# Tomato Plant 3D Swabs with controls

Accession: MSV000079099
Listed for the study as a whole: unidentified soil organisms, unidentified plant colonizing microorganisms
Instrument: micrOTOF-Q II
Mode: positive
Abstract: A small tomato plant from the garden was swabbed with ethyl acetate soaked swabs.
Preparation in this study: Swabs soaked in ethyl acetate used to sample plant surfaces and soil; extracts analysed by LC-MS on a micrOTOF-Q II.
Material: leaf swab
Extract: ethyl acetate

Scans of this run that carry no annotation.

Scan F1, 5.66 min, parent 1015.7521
| mz | Relative intensity |
| ----- | ----- |
| 519.361 | 1.000 |
| 520.371 | 0.179 |
| 407.234 | 0.116 |
| 614.435 | 0.063 |
| 521.381 | 0.058 |
| 1012.620 | 0.056 |
| 810.530 | 0.056 |
| 1013.624 | 0.051 |
| 615.423 | 0.049 |
| 516.212 | 0.046 |
| 312.160 | 0.042 |
| 931.528 | 0.041 |
| 150.131 | 0.040 |
| 902.500 | 0.035 |
| 718.179 | 0.033 |
| 731.385 | 0.033 |
| 953.597 | 0.032 |
| 871.536 | 0.031 |

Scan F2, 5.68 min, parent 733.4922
| mz | Relative intensity |
| ----- | ----- |
| 733.485 | 1.000 |
| 673.464 | 0.649 |
| 561.338 | 0.479 |
| 674.466 | 0.303 |
| 731.546 | 0.228 |
| 621.364 | 0.224 |
| 562.340 | 0.196 |
| 449.211 | 0.189 |
| 730.530 | 0.124 |
| 675.470 | 0.104 |
| 622.368 | 0.089 |
| 279.086 | 0.080 |
| 431.195 | 0.070 |
| 618.401 | 0.067 |
| 509.241 | 0.054 |
| 150.131 | 0.052 |
| 669.420 | 0.052 |
| 563.342 | 0.050 |

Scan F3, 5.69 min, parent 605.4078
| mz | Relative intensity |
| ----- | ----- |
| 605.404 | 1.000 |
| 433.260 | 0.296 |
| 602.440 | 0.265 |
| 545.378 | 0.264 |
| 563.361 | 0.252 |
| 225.074 | 0.206 |
| 603.437 | 0.195 |
| 546.380 | 0.184 |
| 493.275 | 0.170 |
| 150.128 | 0.155 |
| 494.275 | 0.131 |
| 565.339 | 0.131 |
| 322.168 | 0.114 |
| 490.305 | 0.100 |
| 489.306 | 0.096 |
| 497.280 | 0.091 |
| 564.367 | 0.090 |
| 304.152 | 0.073 |

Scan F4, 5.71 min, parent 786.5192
| mz | Relative intensity |
| ----- | ----- |
| 727.517 | 1.000 |
| 728.522 | 0.405 |
| 705.540 | 0.321 |
| 675.425 | 0.306 |
| 786.518 | 0.298 |
| 346.167 | 0.279 |
| 706.550 | 0.230 |
| 615.402 | 0.227 |
| 277.160 | 0.223 |
| 676.419 | 0.194 |
| 616.397 | 0.187 |
| 379.226 | 0.185 |
| 593.412 | 0.182 |
| 461.222 | 0.176 |
| 485.335 | 0.155 |
| 305.155 | 0.145 |
| 571.413 | 0.139 |
| 503.269 | 0.134 |

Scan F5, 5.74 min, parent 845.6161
| mz | Relative intensity |
| ----- | ----- |
| 279.148 | 1.000 |
| 297.162 | 0.530 |
| 785.752 | 0.399 |
| 673.605 | 0.393 |
| 561.457 | 0.383 |
| 733.637 | 0.308 |
| 786.755 | 0.279 |
| 150.162 | 0.271 |
| 449.310 | 0.269 |
| 562.457 | 0.200 |
| 843.767 | 0.179 |
| 261.137 | 0.172 |
| 784.736 | 0.140 |
| 842.785 | 0.132 |
| 233.136 | 0.125 |
| 734.645 | 0.110 |
| 674.619 | 0.107 |
| 670.581 | 0.096 |

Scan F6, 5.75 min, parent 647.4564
| mz | Relative intensity |
| ----- | ----- |
| 535.443 | 1.000 |
| 536.438 | 0.793 |
| 517.418 | 0.401 |
| 136.140 | 0.367 |
| 423.291 | 0.359 |
| 645.612 | 0.346 |
| 586.554 | 0.308 |
| 518.432 | 0.241 |
| 534.433 | 0.207 |
| 424.290 | 0.194 |
| 464.406 | 0.181 |
| 405.287 | 0.177 |
| 459.510 | 0.173 |
| 644.614 | 0.156 |
| 150.160 | 0.152 |
| 446.369 | 0.127 |
| 544.988 | 0.127 |
| 589.570 | 0.127 |

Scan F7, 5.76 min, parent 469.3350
| mz | Relative intensity |
| ----- | ----- |
| 467.480 | 1.000 |
| 329.244 | 0.391 |
| 260.218 | 0.104 |
| 330.244 | 0.104 |
| 287.271 | 0.092 |
| 332.310 | 0.085 |

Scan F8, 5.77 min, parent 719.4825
| mz | Relative intensity |
| ----- | ----- |
| 267.142 | 1.000 |
| 607.471 | 0.853 |
| 661.607 | 0.704 |
| 221.133 | 0.681 |
| 265.130 | 0.422 |
| 608.476 | 0.378 |
| 285.164 | 0.324 |
| 609.489 | 0.324 |
| 662.612 | 0.322 |
| 549.456 | 0.294 |
| 435.290 | 0.273 |
| 547.435 | 0.247 |
| 249.130 | 0.235 |
| 335.295 | 0.205 |
| 437.302 | 0.196 |
| 717.653 | 0.196 |
| 433.341 | 0.156 |
| 605.530 | 0.147 |

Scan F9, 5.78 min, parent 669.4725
| mz | Relative intensity |
| ----- | ----- |
| 666.630 | 1.000 |
| 665.627 | 0.481 |
| 664.612 | 0.193 |
| 554.481 | 0.165 |
| 667.621 | 0.140 |
| 553.485 | 0.123 |
| 647.596 | 0.115 |
| 647.902 | 0.106 |
| 150.161 | 0.103 |
| 441.327 | 0.087 |
| 381.288 | 0.085 |
| 631.288 | 0.085 |
| 395.316 | 0.083 |
| 440.339 | 0.080 |
| 469.419 | 0.080 |
| 594.674 | 0.080 |
| 212.163 | 0.077 |
| 470.435 | 0.073 |

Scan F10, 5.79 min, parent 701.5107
| mz | Relative intensity |
| ----- | ----- |
| 640.607 | 1.000 |
| 669.625 | 0.754 |
| 459.422 | 0.718 |
| 274.208 | 0.682 |
| 438.385 | 0.673 |
| 320.222 | 0.646 |
| 460.412 | 0.609 |
| 588.495 | 0.600 |
| 488.409 | 0.545 |
| 670.110 | 0.545 |
| 150.161 | 0.536 |
| 589.507 | 0.527 |
| 528.437 | 0.500 |
| 375.275 | 0.482 |
| 641.586 | 0.482 |
| 159.000 | 0.473 |
| 487.419 | 0.436 |
| 633.569 | 0.427 |

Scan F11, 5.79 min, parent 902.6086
| mz | Relative intensity |
| ----- | ----- |
| 842.757 | 1.000 |
| 349.204 | 0.783 |
| 303.189 | 0.525 |
| 342.247 | 0.507 |
| 843.761 | 0.500 |
| 285.177 | 0.469 |
| 670.576 | 0.446 |
| 840.751 | 0.342 |
| 782.721 | 0.331 |
| 900.780 | 0.327 |
| 314.243 | 0.318 |
| 406.279 | 0.310 |
| 845.724 | 0.304 |
| 296.227 | 0.266 |
| 730.615 | 0.256 |
| 614.499 | 0.244 |
| 388.257 | 0.238 |
| 331.195 | 0.198 |

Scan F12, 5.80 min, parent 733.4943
| mz | Relative intensity |
| ----- | ----- |
| 622.520 | 1.000 |
| 492.438 | 0.593 |
| 731.712 | 0.441 |
| 673.611 | 0.404 |
| 623.527 | 0.339 |
| 436.378 | 0.277 |
| 621.496 | 0.246 |
| 548.515 | 0.229 |
| 561.468 | 0.229 |
| 730.669 | 0.192 |
| 493.440 | 0.189 |
| 330.248 | 0.167 |
| 348.260 | 0.167 |
| 510.390 | 0.161 |
| 466.382 | 0.158 |
| 521.422 | 0.155 |
| 243.201 | 0.150 |
| 418.359 | 0.147 |

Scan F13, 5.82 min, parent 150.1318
| mz | Relative intensity |
| ----- | ----- |
| 135.092 | 1.000 |
| 134.083 | 0.228 |
| 136.094 | 0.142 |
| 120.069 | 0.051 |

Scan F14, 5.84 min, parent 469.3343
| mz | Relative intensity |
| ----- | ----- |
| 467.342 | 1.000 |
| 329.140 | 0.286 |
| 373.237 | 0.186 |
| 466.380 | 0.179 |
| 429.276 | 0.138 |
| 372.213 | 0.131 |
| 330.139 | 0.107 |

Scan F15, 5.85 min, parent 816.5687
| mz | Relative intensity |
| ----- | ----- |
| 756.460 | 1.000 |
| 759.421 | 0.908 |
| 644.346 | 0.823 |
| 323.081 | 0.656 |
| 814.465 | 0.535 |
| 757.462 | 0.503 |
| 259.071 | 0.481 |
| 532.231 | 0.416 |
| 305.074 | 0.391 |
| 362.121 | 0.359 |
| 277.082 | 0.337 |
| 587.290 | 0.303 |
| 647.310 | 0.303 |
| 699.410 | 0.303 |
| 645.345 | 0.277 |
| 813.475 | 0.274 |
| 704.366 | 0.261 |
| 316.125 | 0.242 |

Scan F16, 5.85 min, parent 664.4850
| mz | Relative intensity |
| ----- | ----- |
| 662.424 | 1.000 |
| 552.294 | 0.989 |
| 278.113 | 0.489 |
| 380.170 | 0.444 |
| 394.179 | 0.423 |
| 150.111 | 0.383 |
| 508.317 | 0.303 |
| 234.129 | 0.298 |
| 550.316 | 0.298 |
| 506.291 | 0.277 |
| 324.115 | 0.239 |
| 553.303 | 0.234 |
| 260.103 | 0.231 |
| 381.162 | 0.184 |
| 334.162 | 0.181 |
| 372.218 | 0.181 |
| 661.397 | 0.181 |
| 440.185 | 0.176 |

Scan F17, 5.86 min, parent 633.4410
| mz | Relative intensity |
| ----- | ----- |
| 523.268 | 1.000 |
| 521.252 | 0.615 |
| 409.139 | 0.221 |
| 522.260 | 0.202 |
| 524.269 | 0.158 |
| 411.156 | 0.140 |
| 497.310 | 0.097 |
| 579.334 | 0.088 |
| 449.203 | 0.087 |
| 577.309 | 0.067 |
| 465.189 | 0.066 |
| 410.136 | 0.051 |
| 467.206 | 0.048 |
| 580.350 | 0.044 |
| 498.320 | 0.036 |
| 353.083 | 0.032 |

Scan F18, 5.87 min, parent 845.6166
| mz | Relative intensity |
| ----- | ----- |
| 279.062 | 1.000 |
| 297.067 | 0.597 |
| 785.498 | 0.355 |
| 261.050 | 0.274 |
| 786.502 | 0.228 |
| 280.065 | 0.225 |
| 673.388 | 0.212 |
| 843.978 | 0.208 |
| 150.110 | 0.192 |
| 733.407 | 0.184 |
| 417.261 | 0.178 |
| 561.278 | 0.168 |
| 298.068 | 0.166 |
| 136.098 | 0.162 |
| 734.406 | 0.143 |
| 843.479 | 0.141 |
| 674.383 | 0.130 |
| 449.165 | 0.129 |

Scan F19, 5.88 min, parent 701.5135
| mz | Relative intensity |
| ----- | ----- |
| 698.415 | 1.000 |
| 698.918 | 0.892 |
| 699.415 | 0.420 |
| 635.382 | 0.347 |
| 699.916 | 0.178 |
| 589.315 | 0.125 |
| 633.373 | 0.099 |
| 669.374 | 0.089 |
| 256.106 | 0.088 |
| 436.221 | 0.073 |
| 697.408 | 0.068 |
| 459.283 | 0.064 |
| 594.349 | 0.063 |
| 590.324 | 0.060 |
| 482.223 | 0.059 |
| 636.403 | 0.059 |
| 488.250 | 0.055 |
| 640.379 | 0.055 |

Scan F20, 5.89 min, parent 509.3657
| mz | Relative intensity |
| ----- | ----- |
| 397.194 | 1.000 |
| 398.197 | 0.283 |
| 469.282 | 0.195 |
| 285.082 | 0.108 |
| 399.195 | 0.088 |
| 467.278 | 0.061 |
| 507.326 | 0.056 |
| 470.286 | 0.051 |
| 324.173 | 0.049 |
| 286.078 | 0.041 |
| 325.170 | 0.035 |
| 486.279 | 0.032 |

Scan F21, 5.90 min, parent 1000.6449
| mz | Relative intensity |
| ----- | ----- |
| 942.528 | 1.000 |
| 941.530 | 0.715 |
| 398.152 | 0.668 |
| 940.512 | 0.577 |
| 380.146 | 0.521 |
| 340.156 | 0.421 |
| 881.524 | 0.418 |
| 404.160 | 0.360 |
| 426.145 | 0.344 |
| 352.154 | 0.320 |
| 882.523 | 0.313 |
| 444.155 | 0.290 |
| 341.162 | 0.278 |
| 358.160 | 0.266 |
| 362.133 | 0.259 |
| 768.384 | 0.259 |
| 370.165 | 0.250 |
| 416.164 | 0.250 |

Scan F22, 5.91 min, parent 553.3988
| mz | Relative intensity |
| ----- | ----- |
| 313.152 | 1.000 |
| 314.155 | 0.201 |
| 315.150 | 0.061 |
| 263.174 | 0.049 |

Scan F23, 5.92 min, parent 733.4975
| mz | Relative intensity |
| ----- | ----- |
| 673.393 | 1.000 |
| 279.060 | 0.830 |
| 561.282 | 0.452 |
| 730.444 | 0.396 |
| 674.399 | 0.387 |
| 621.295 | 0.329 |
| 731.450 | 0.267 |
| 297.069 | 0.247 |
| 449.170 | 0.239 |
| 562.286 | 0.194 |
| 618.342 | 0.180 |
| 261.054 | 0.158 |
| 622.307 | 0.140 |
| 280.061 | 0.136 |
| 235.072 | 0.133 |
| 233.061 | 0.109 |
| 617.339 | 0.107 |
| 353.119 | 0.105 |

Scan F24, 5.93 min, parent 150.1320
| mz | Relative intensity |
| ----- | ----- |
| 135.091 | 1.000 |
| 134.085 | 0.159 |
| 136.092 | 0.104 |
| 120.068 | 0.053 |

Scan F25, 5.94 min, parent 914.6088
| mz | Relative intensity |
| ----- | ----- |
| 856.506 | 1.000 |
| 854.501 | 0.988 |
| 360.143 | 0.864 |
| 684.367 | 0.752 |
| 857.520 | 0.724 |
| 742.373 | 0.541 |
| 744.393 | 0.529 |
| 332.155 | 0.496 |
| 796.495 | 0.492 |
| 855.511 | 0.467 |
| 286.151 | 0.463 |
| 682.359 | 0.463 |
| 477.274 | 0.459 |
| 354.133 | 0.434 |
| 378.152 | 0.405 |
| 572.277 | 0.372 |
| 418.141 | 0.310 |
| 396.167 | 0.289 |

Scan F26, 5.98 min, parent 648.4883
| mz | Relative intensity |
| ----- | ----- |
| 535.267 | 1.000 |
| 286.115 | 0.420 |
| 587.369 | 0.330 |
| 536.275 | 0.275 |
| 304.130 | 0.236 |
| 193.029 | 0.203 |
| 423.160 | 0.181 |
| 276.132 | 0.144 |
| 490.296 | 0.138 |
| 424.168 | 0.133 |
| 434.254 | 0.130 |
| 229.053 | 0.127 |
| 462.237 | 0.117 |
| 591.332 | 0.109 |
| 360.178 | 0.102 |
| 476.258 | 0.100 |
| 165.036 | 0.099 |
| 287.120 | 0.096 |

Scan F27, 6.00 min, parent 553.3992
| mz | Relative intensity |
| ----- | ----- |
| 313.322 | 1.000 |
| 314.327 | 0.183 |
| 315.321 | 0.058 |
| 263.318 | 0.049 |

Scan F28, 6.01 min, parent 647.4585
| mz | Relative intensity |
| ----- | ----- |
| 535.563 | 1.000 |
| 536.566 | 0.389 |
| 423.386 | 0.241 |
| 537.573 | 0.080 |
| 591.647 | 0.079 |
| 479.475 | 0.069 |
| 304.292 | 0.064 |
| 461.454 | 0.056 |
| 286.274 | 0.050 |
| 424.391 | 0.047 |
| 322.309 | 0.045 |
| 405.368 | 0.045 |
| 378.394 | 0.031 |

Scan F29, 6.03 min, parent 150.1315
| mz | Relative intensity |
| ----- | ----- |
| 135.166 | 1.000 |
| 134.157 | 0.310 |
| 136.168 | 0.114 |
| 120.133 | 0.044 |

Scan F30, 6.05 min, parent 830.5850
| mz | Relative intensity |
| ----- | ----- |
| 770.895 | 1.000 |
| 658.721 | 0.458 |
| 334.314 | 0.452 |
| 828.930 | 0.438 |
| 598.673 | 0.388 |
| 771.901 | 0.365 |
| 288.290 | 0.274 |
| 486.497 | 0.271 |
| 546.545 | 0.231 |
| 768.876 | 0.220 |
| 718.768 | 0.214 |
| 710.852 | 0.197 |
| 277.230 | 0.168 |
| 711.853 | 0.161 |
| 599.674 | 0.157 |
| 295.253 | 0.156 |
| 270.270 | 0.152 |
| 659.728 | 0.146 |

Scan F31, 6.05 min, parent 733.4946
| mz | Relative intensity |
| ----- | ----- |
| 477.527 | 1.000 |
| 391.453 | 0.780 |
| 279.210 | 0.706 |
| 294.267 | 0.691 |
| 673.757 | 0.613 |
| 478.535 | 0.520 |
| 730.848 | 0.500 |
| 731.846 | 0.429 |
| 417.483 | 0.389 |
| 392.462 | 0.291 |
| 561.591 | 0.291 |
| 674.777 | 0.279 |
| 295.269 | 0.246 |
| 365.355 | 0.218 |
| 305.315 | 0.193 |
| 418.487 | 0.189 |
| 621.633 | 0.188 |
| 233.187 | 0.180 |

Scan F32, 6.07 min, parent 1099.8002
| mz | Relative intensity |
| ----- | ----- |
| 313.320 | 1.000 |
| 553.635 | 0.898 |
| 554.642 | 0.386 |
| 314.325 | 0.245 |
| 1042.155 | 0.177 |
| 569.636 | 0.120 |
| 555.646 | 0.101 |
| 373.391 | 0.100 |
| 315.331 | 0.090 |
| 570.649 | 0.087 |
| 1043.163 | 0.087 |
| 503.524 | 0.085 |
| 442.438 | 0.071 |
| 396.393 | 0.070 |
| 378.363 | 0.068 |
| 647.735 | 0.067 |
| 1040.135 | 0.067 |
| 982.066 | 0.064 |

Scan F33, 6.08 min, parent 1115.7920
| mz | Relative intensity |
| ----- | ----- |
| 569.633 | 1.000 |
| 570.630 | 0.167 |
| 401.360 | 0.147 |
| 1114.230 | 0.125 |
| 412.392 | 0.120 |
| 212.214 | 0.119 |
| 997.106 | 0.112 |
| 1057.159 | 0.105 |
| 403.347 | 0.093 |
| 635.651 | 0.085 |
| 349.341 | 0.082 |
| 486.433 | 0.074 |
| 1054.170 | 0.074 |
| 404.392 | 0.073 |
| 571.629 | 0.073 |
| 884.941 | 0.073 |
| 427.397 | 0.071 |
| 445.424 | 0.071 |

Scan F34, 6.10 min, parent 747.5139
| mz | Relative intensity |
| ----- | ----- |
| 687.629 | 1.000 |
| 251.149 | 0.926 |
| 744.700 | 0.787 |
| 269.163 | 0.783 |
| 575.480 | 0.554 |
| 688.637 | 0.550 |
| 745.703 | 0.453 |
| 635.513 | 0.349 |
| 515.444 | 0.326 |
| 684.665 | 0.262 |
| 627.593 | 0.239 |
| 463.331 | 0.230 |
| 572.513 | 0.229 |
| 403.297 | 0.219 |
| 233.135 | 0.216 |
| 205.132 | 0.216 |
| 685.668 | 0.180 |
| 187.116 | 0.171 |

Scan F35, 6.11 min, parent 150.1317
| mz | Relative intensity |
| ----- | ----- |
| 135.135 | 1.000 |
| 134.126 | 0.212 |
| 136.138 | 0.170 |
| 120.107 | 0.032 |

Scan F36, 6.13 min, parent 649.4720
| mz | Relative intensity |
| ----- | ----- |
| 647.591 | 1.000 |
| 535.441 | 0.281 |
| 587.558 | 0.146 |
| 475.406 | 0.117 |
| 536.444 | 0.096 |
| 423.291 | 0.084 |
| 588.557 | 0.070 |
| 363.258 | 0.062 |
| 211.108 | 0.052 |
| 474.398 | 0.049 |
| 589.567 | 0.046 |
| 476.409 | 0.044 |
| 537.454 | 0.042 |
| 477.419 | 0.035 |

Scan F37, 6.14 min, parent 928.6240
| mz | Relative intensity |
| ----- | ----- |
| 869.803 | 1.000 |
| 868.780 | 0.982 |
| 326.247 | 0.893 |
| 390.274 | 0.678 |
| 372.261 | 0.622 |
| 344.261 | 0.551 |
| 870.803 | 0.458 |
| 808.745 | 0.451 |
| 280.229 | 0.433 |
| 298.246 | 0.427 |
| 308.234 | 0.408 |
| 756.631 | 0.391 |
| 696.591 | 0.371 |
| 636.562 | 0.357 |
| 354.250 | 0.322 |
| 524.413 | 0.252 |
| 584.451 | 0.252 |
| 816.671 | 0.249 |

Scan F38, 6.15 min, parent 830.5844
| mz | Relative intensity |
| ----- | ----- |
| 828.741 | 1.000 |
| 334.242 | 0.940 |
| 770.719 | 0.884 |
| 295.184 | 0.873 |
| 768.704 | 0.595 |
| 658.572 | 0.592 |
| 277.170 | 0.577 |
| 477.422 | 0.464 |
| 259.157 | 0.394 |
| 316.232 | 0.381 |
| 270.211 | 0.347 |
| 260.222 | 0.345 |
| 587.522 | 0.343 |
| 352.253 | 0.338 |
| 656.559 | 0.338 |
| 773.697 | 0.323 |
| 486.390 | 0.318 |
| 771.728 | 0.318 |

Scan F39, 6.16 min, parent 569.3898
| mz | Relative intensity |
| ----- | ----- |
| 313.252 | 1.000 |
| 327.265 | 0.829 |
| 567.527 | 0.511 |
| 391.368 | 0.386 |
| 328.282 | 0.265 |
| 150.156 | 0.256 |
| 314.258 | 0.206 |
| 553.597 | 0.139 |
| 566.502 | 0.135 |

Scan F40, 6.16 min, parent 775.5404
| mz | Relative intensity |
| ----- | ----- |
| 663.552 | 1.000 |
| 664.556 | 0.411 |
| 551.399 | 0.409 |
| 150.162 | 0.355 |
| 589.461 | 0.210 |
| 645.543 | 0.192 |
| 701.609 | 0.191 |
| 421.236 | 0.187 |
| 335.284 | 0.179 |
| 533.383 | 0.143 |
| 772.746 | 0.134 |
| 534.385 | 0.127 |
| 552.411 | 0.093 |
| 771.743 | 0.093 |
| 477.317 | 0.091 |
| 151.166 | 0.083 |
| 478.327 | 0.081 |
| 665.558 | 0.080 |

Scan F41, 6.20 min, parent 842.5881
| mz | Relative intensity |
| ----- | ----- |
| 346.166 | 1.000 |
| 782.551 | 0.898 |
| 783.563 | 0.596 |
| 610.404 | 0.592 |
| 670.425 | 0.566 |
| 498.283 | 0.527 |
| 300.161 | 0.499 |
| 318.171 | 0.363 |
| 254.155 | 0.339 |
| 282.151 | 0.332 |
| 328.154 | 0.310 |
| 558.301 | 0.306 |
| 364.175 | 0.304 |
| 730.450 | 0.295 |
| 722.530 | 0.283 |
| 272.166 | 0.267 |
| 347.169 | 0.238 |
| 671.435 | 0.238 |

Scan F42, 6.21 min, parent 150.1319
| mz | Relative intensity |
| ----- | ----- |
| 150.129 | 1.000 |
| 135.105 | 0.426 |
| 134.098 | 0.095 |
| 136.108 | 0.062 |
| 120.081 | 0.030 |

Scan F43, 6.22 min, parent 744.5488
| mz | Relative intensity |
| ----- | ----- |
| 251.093 | 1.000 |
| 687.478 | 0.321 |
| 269.102 | 0.208 |
| 684.518 | 0.205 |
| 632.415 | 0.180 |
| 572.387 | 0.179 |
| 575.357 | 0.169 |
| 205.086 | 0.153 |
| 742.518 | 0.139 |
| 463.229 | 0.122 |
| 233.085 | 0.109 |
| 630.399 | 0.100 |
| 460.263 | 0.087 |
| 635.372 | 0.083 |
| 308.148 | 0.078 |
| 688.495 | 0.078 |
| 573.391 | 0.075 |
| 403.206 | 0.073 |

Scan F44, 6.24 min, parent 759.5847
| mz | Relative intensity |
| ----- | ----- |
| 756.537 | 1.000 |
| 757.542 | 0.855 |
| 320.150 | 0.412 |
| 584.390 | 0.397 |
| 472.263 | 0.357 |
| 696.514 | 0.329 |
| 644.415 | 0.216 |
| 697.520 | 0.197 |
| 647.449 | 0.193 |
| 585.395 | 0.172 |
| 302.140 | 0.121 |
| 256.134 | 0.114 |
| 645.415 | 0.110 |
| 360.139 | 0.106 |
| 648.450 | 0.106 |
| 535.324 | 0.105 |
| 473.273 | 0.104 |
| 274.143 | 0.101 |

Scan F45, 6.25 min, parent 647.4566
| mz | Relative intensity |
| ----- | ----- |
| 535.323 | 1.000 |
| 150.127 | 0.571 |
| 587.423 | 0.442 |
| 423.199 | 0.342 |
| 645.489 | 0.312 |
| 475.314 | 0.308 |
| 589.453 | 0.267 |
| 536.325 | 0.204 |
| 586.086 | 0.187 |
| 644.496 | 0.183 |
| 213.080 | 0.175 |
| 304.157 | 0.171 |
| 361.224 | 0.171 |
| 590.439 | 0.158 |
| 225.067 | 0.154 |
| 350.136 | 0.150 |
| 406.225 | 0.146 |
| 262.066 | 0.133 |

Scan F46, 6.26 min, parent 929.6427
| mz | Relative intensity |
| ----- | ----- |
| 929.642 | 1.000 |
| 869.614 | 0.968 |
| 870.628 | 0.741 |
| 321.183 | 0.570 |
| 661.464 | 0.526 |
| 326.169 | 0.457 |
| 390.191 | 0.391 |
| 372.181 | 0.370 |
| 809.601 | 0.367 |
| 675.493 | 0.355 |
| 871.633 | 0.267 |
| 433.287 | 0.265 |
| 451.244 | 0.259 |
| 868.589 | 0.231 |
| 332.159 | 0.226 |
| 658.495 | 0.224 |
| 350.173 | 0.194 |
| 331.172 | 0.192 |

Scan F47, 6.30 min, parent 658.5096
| mz | Relative intensity |
| ----- | ----- |
| 658.502 | 1.000 |
| 549.339 | 0.380 |
| 225.079 | 0.323 |
| 601.444 | 0.309 |
| 546.377 | 0.288 |
| 489.317 | 0.254 |
| 377.195 | 0.153 |
| 434.253 | 0.112 |
| 547.380 | 0.096 |
| 207.067 | 0.090 |
| 656.488 | 0.080 |
| 550.342 | 0.062 |
| 437.216 | 0.058 |
| 179.071 | 0.055 |
| 602.446 | 0.049 |
| 161.062 | 0.046 |
| 490.320 | 0.037 |
| 544.363 | 0.035 |

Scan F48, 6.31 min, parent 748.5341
| mz | Relative intensity |
| ----- | ----- |
| 688.508 | 1.000 |
| 251.094 | 0.644 |
| 687.483 | 0.503 |
| 576.377 | 0.461 |
| 689.514 | 0.356 |
| 469.318 | 0.352 |
| 635.381 | 0.304 |
| 666.520 | 0.253 |
| 269.097 | 0.223 |
| 667.531 | 0.220 |
| 233.082 | 0.217 |
| 745.537 | 0.217 |
| 262.146 | 0.211 |
| 575.359 | 0.208 |
| 532.386 | 0.193 |
| 205.094 | 0.190 |
| 358.220 | 0.190 |
| 636.404 | 0.190 |

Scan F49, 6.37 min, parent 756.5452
| mz | Relative intensity |
| ----- | ----- |
| 647.443 | 1.000 |
| 584.391 | 0.846 |
| 696.518 | 0.834 |
| 472.263 | 0.781 |
| 644.409 | 0.753 |
| 320.148 | 0.592 |
| 535.324 | 0.570 |
| 150.127 | 0.407 |
| 532.281 | 0.407 |
| 585.392 | 0.374 |
| 697.518 | 0.348 |
| 645.416 | 0.319 |
| 423.192 | 0.306 |
| 360.139 | 0.266 |
| 246.157 | 0.211 |
| 420.169 | 0.211 |
| 292.155 | 0.195 |
| 473.270 | 0.180 |

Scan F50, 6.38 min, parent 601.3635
| mz | Relative intensity |
| ----- | ----- |
| 601.357 | 1.000 |
| 537.398 | 0.035 |
| 329.178 | 0.034 |
| 330.185 | 0.023 |
| 433.181 | 0.019 |
| 538.416 | 0.018 |

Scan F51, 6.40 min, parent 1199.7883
| mz | Relative intensity |
| ----- | ----- |
| 1199.772 | 1.000 |
| 921.581 | 0.071 |
| 922.592 | 0.068 |
| 1197.762 | 0.060 |
| 219.176 | 0.039 |
| 923.593 | 0.021 |
| 899.605 | 0.017 |
| 900.604 | 0.017 |
| 670.510 | 0.015 |
| 671.498 | 0.014 |
| 220.174 | 0.012 |
| 682.434 | 0.010 |
| 1148.063 | 0.009 |
| 1176.597 | 0.008 |
| 995.767 | 0.008 |
| 619.281 | 0.008 |
| 731.414 | 0.008 |
| 977.068 | 0.008 |

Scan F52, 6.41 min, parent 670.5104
| mz | Relative intensity |
| ----- | ----- |
| 670.504 | 1.000 |
| 558.377 | 0.341 |
| 446.251 | 0.159 |
| 559.380 | 0.116 |
| 447.257 | 0.055 |
| 334.125 | 0.047 |
| 560.384 | 0.027 |
| 428.240 | 0.024 |
| 316.118 | 0.013 |

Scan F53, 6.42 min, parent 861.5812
| mz | Relative intensity |
| ----- | ----- |
| 861.576 | 1.000 |
| 801.551 | 0.535 |
| 802.554 | 0.365 |
| 803.566 | 0.299 |
| 689.423 | 0.261 |
| 351.109 | 0.249 |
| 858.608 | 0.233 |
| 287.092 | 0.216 |
| 212.121 | 0.202 |
| 333.098 | 0.179 |
| 859.611 | 0.179 |
| 577.298 | 0.168 |
| 691.435 | 0.156 |
| 305.105 | 0.152 |
| 746.478 | 0.136 |
| 311.114 | 0.132 |
| 749.451 | 0.128 |
| 690.426 | 0.127 |

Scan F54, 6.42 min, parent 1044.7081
| mz | Relative intensity |
| ----- | ----- |
| 1044.693 | 1.000 |
| 984.680 | 0.439 |
| 386.192 | 0.344 |
| 1042.691 | 0.315 |
| 368.187 | 0.247 |
| 340.196 | 0.233 |
| 350.172 | 0.211 |
| 432.200 | 0.204 |
| 873.556 | 0.182 |
| 812.535 | 0.175 |
| 985.681 | 0.169 |
| 924.650 | 0.149 |
| 414.194 | 0.146 |
| 640.381 | 0.139 |
| 358.201 | 0.133 |
| 375.143 | 0.131 |
| 752.509 | 0.130 |
| 396.183 | 0.126 |

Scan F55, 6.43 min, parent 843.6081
| mz | Relative intensity |
| ----- | ----- |
| 843.605 | 1.000 |
| 346.162 | 0.497 |
| 300.161 | 0.302 |
| 783.586 | 0.292 |
| 731.485 | 0.215 |
| 782.561 | 0.213 |
| 301.150 | 0.178 |
| 784.586 | 0.162 |
| 318.166 | 0.158 |
| 328.154 | 0.150 |
| 283.152 | 0.133 |
| 602.405 | 0.127 |
| 732.483 | 0.127 |
| 558.305 | 0.122 |
| 671.463 | 0.120 |
| 841.589 | 0.118 |
| 670.437 | 0.115 |
| 601.410 | 0.110 |

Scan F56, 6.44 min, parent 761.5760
| mz | Relative intensity |
| ----- | ----- |
| 759.578 | 1.000 |
| 647.449 | 0.371 |
| 648.451 | 0.195 |
| 535.324 | 0.192 |
| 761.568 | 0.126 |
| 758.035 | 0.082 |
| 758.550 | 0.075 |
| 423.203 | 0.069 |
| 757.540 | 0.056 |
| 536.330 | 0.047 |
| 212.121 | 0.045 |

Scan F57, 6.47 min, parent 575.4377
| mz | Relative intensity |
| ----- | ----- |
| 463.384 | 1.000 |
| 464.387 | 0.253 |
| 351.239 | 0.191 |
| 465.390 | 0.049 |
| 352.244 | 0.031 |

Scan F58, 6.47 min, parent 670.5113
| mz | Relative intensity |
| ----- | ----- |
| 558.471 | 1.000 |
| 446.330 | 0.589 |
| 559.477 | 0.379 |
| 334.185 | 0.124 |
| 447.333 | 0.114 |
| 428.314 | 0.080 |
| 560.482 | 0.073 |
| 667.247 | 0.052 |
| 666.904 | 0.048 |
| 316.173 | 0.039 |
| 448.333 | 0.036 |
| 335.190 | 0.032 |

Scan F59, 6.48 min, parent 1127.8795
| mz | Relative intensity |
| ----- | ----- |
| 575.528 | 1.000 |
| 576.530 | 0.281 |
| 463.381 | 0.120 |
| 577.536 | 0.054 |
| 464.384 | 0.035 |

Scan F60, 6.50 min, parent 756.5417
| mz | Relative intensity |
| ----- | ----- |
| 647.552 | 1.000 |
| 320.205 | 0.879 |
| 575.530 | 0.760 |
| 696.632 | 0.428 |
| 645.551 | 0.361 |
| 754.670 | 0.272 |
| 576.529 | 0.249 |
| 271.122 | 0.169 |
| 753.671 | 0.166 |
| 646.568 | 0.163 |
| 150.152 | 0.160 |
| 644.507 | 0.160 |
| 431.332 | 0.153 |
| 544.453 | 0.147 |
| 752.625 | 0.144 |
| 302.191 | 0.141 |
| 584.488 | 0.141 |
| 140.105 | 0.131 |
